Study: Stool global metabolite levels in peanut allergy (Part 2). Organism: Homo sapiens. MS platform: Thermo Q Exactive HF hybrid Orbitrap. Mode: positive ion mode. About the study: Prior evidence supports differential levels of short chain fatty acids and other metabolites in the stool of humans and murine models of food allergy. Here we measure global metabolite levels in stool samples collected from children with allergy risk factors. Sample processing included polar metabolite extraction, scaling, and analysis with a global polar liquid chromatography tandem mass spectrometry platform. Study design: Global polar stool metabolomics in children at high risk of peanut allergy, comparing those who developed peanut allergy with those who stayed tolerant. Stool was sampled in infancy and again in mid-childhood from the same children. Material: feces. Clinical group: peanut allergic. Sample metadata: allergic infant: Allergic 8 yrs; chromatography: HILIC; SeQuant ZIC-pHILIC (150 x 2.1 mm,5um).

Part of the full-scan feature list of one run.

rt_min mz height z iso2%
18.04 277.140 1.9e5 1 -
18.06 273.146 1.2e5 1 -
18.10 273.143 1.1e5 - -
18.15 219.134 6.6e5 1 -
18.19 86.097 1.9e5 - -
18.21 229.119 1.6e5 - -
18.21 333.167 1.3e5 - -
18.21 320.163 1.1e5 - -
18.21 144.102 1.1e5 - -
18.30 180.045 1.8e5 - -
18.30 333.164 1.3e5 - -
18.32 299.160 2.5e5 1 -
18.32 164.930 1.3e5 - -
18.32 122.007 1.1e5 - -
18.34 213.099 2.1e5 - -
18.43 234.078 2.6e5 - -
18.43 252.135 1.6e5 1 -
18.45 252.133 1.5e5 1 -
18.54 175.145 1.6e5 - -
18.54 199.108 1.4e5 1 -
18.56 168.946 2.5e5 - -
18.56 137.984 1.9e5 - -
18.58 97.992 2.5e5 - -
18.58 142.948 1.6e5 - -
18.69 234.078 1.5e5 - -
18.73 76.076 2.5e5 - -
18.84 73.085 6.3e5 - -
18.90 97.992 2.3e5 - -
18.93 191.118 3.1e5 - -
19.05 292.151 2.2e5 1 -
19.08 234.077 3.1e5 1 6
19.08 319.162 2.7e5 - -
19.14 132.102 6.2e5 - -
19.14 213.099 2.8e5 - -
19.14 292.149 2.5e5 - -
19.14 204.134 1.2e5 - -
19.14 170.098 1.1e5 - -
19.16 147.080 3.5e5 - -
19.16 255.098 2.0e5 - -
19.16 214.091 1.3e5 - -
19.20 147.145 4.8e5 1 -
19.20 129.103 3.5e5 - -
19.20 145.134 1.8e5 - -
19.20 133.117 1.3e5 - -
19.23 214.090 1.7e5 1 -
19.25 358.199 5.4e5 1 -
19.25 255.096 2.1e5 1 -
19.25 204.135 1.2e5 - -
19.25 146.690 1.1e5 - -
19.27 358.201 4.8e5 1 -
19.27 300.644 1.2e5 - -
19.29 293.219 5.9e5 1 -
19.29 213.099 3.6e5 - -
19.29 359.165 1.2e5 - -
19.31 129.103 4.1e5 1 -
19.31 315.201 2.0e5 - -
19.31 137.104 1.4e5 - -
19.31 349.158 1.4e5 1 -
19.33 293.217 6.5e5 1 -
19.33 315.199 1.7e5 - -
19.33 337.180 1.4e5 - -
19.37 148.110 6.4e5 - -
19.37 349.162 1.2e5 - -
19.41 359.162 1.3e5 1 -
19.43 319.150 6.3e5 1 -
19.43 180.045 1.2e5 - -
19.47 146.982 1.3e5 - -
19.49 147.082 2.4e5 - -
19.54 147.081 2.8e5 - -
19.54 97.992 2.3e5 - -
19.54 214.091 1.9e5 - -
19.56 147.146 2.4e5 - -
19.64 128.071 7.4e5 - -
19.64 146.118 6.8e5 - -
19.64 116.071 6.0e5 - -
19.64 90.056 5.9e5 - -
19.64 148.061 5.8e5 - -
19.64 234.078 4.6e5 1 -
19.64 159.150 1.9e5 - -
19.81 137.984 1.9e5 - -
19.83 213.099 1.7e5 - -
19.99 137.984 2.1e5 - -
20.05 146.981 2.5e5 - -
20.05 234.078 1.4e5 - -
20.05 142.949 1.4e5 - -
20.11 120.973 1.1e5 - -
20.14 101.116 2.8e5 - -
20.26 122.007 1.1e5 1 -
20.28 97.992 3.4e5 - -
20.28 164.930 1.1e5 - -
20.30 213.099 1.6e5 - -
20.37 137.984 2.0e5 - -
20.37 176.116 1.4e5 1 -
20.37 184.131 1.1e5 - -
20.39 184.124 4.8e5 - -
20.43 86.097 2.4e5 - -
20.54 213.099 1.5e5 1 -
20.63 128.071 2.1e5 - -
20.63 130.087 1.3e5 - -
20.65 180.045 2.4e5 1 -
